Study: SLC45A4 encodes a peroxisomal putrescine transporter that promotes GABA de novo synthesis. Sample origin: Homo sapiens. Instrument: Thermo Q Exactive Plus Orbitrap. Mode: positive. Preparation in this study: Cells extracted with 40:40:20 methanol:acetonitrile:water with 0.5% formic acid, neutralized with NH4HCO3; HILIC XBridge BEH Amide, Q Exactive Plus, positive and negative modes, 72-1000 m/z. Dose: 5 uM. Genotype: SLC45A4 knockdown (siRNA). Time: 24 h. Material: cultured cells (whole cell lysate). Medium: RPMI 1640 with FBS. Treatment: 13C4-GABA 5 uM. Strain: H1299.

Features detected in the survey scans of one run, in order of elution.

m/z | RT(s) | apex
314.032 | 346 | 4.0e4
304.996 | 346 | 3.3e4
144.102 | 346 | 3.3e4
345.946 | 346 | 4.1e4
202.056 | 347 | 1.7e5
111.055 | 347 | 3.1e4
177.007 | 347 | 9.1e4
219.097 | 347 | 7.3e4
352.305 | 347 | 3.1e4
324.216 | 348 | 3.4e4
134.081 | 348 | 4.2e4
387.983 | 348 | 4.2e4
207.993 | 348 | 3.9e4
273.253 | 349 | 3.1e4
183.061 | 350 | 1.8e5
83.050 | 350 | 3.5e4
147.112 | 350 | 6.2e4
157.974 | 350 | 2.0e5
283.026 | 350 | 3.8e4
422.289 | 350 | 3.8e4
167.055 | 351 | 9.6e4
201.026 | 351 | 2.7e5
260.044 | 351 | 1.6e5
265.051 | 351 | 4.4e4
284.010 | 351 | 3.5e4
322.005 | 351 | 3.4e4
420.970 | 351 | 4.4e4
404.992 | 351 | 3.6e4
240.002 | 352 | 9.4e4
480.978 | 352 | 4.7e4
142.006 | 352 | 3.3e4
208.024 | 352 | 3.2e4
238.943 | 352 | 3.1e4
158.096 | 352 | 4.2e4
244.066 | 352 | 3.6e4
254.996 | 352 | 3.2e4
283.992 | 353 | 3.8e4
326.998 | 353 | 3.1e4
163.968 | 353 | 1.3e5
226.073 | 353 | 7.6e4
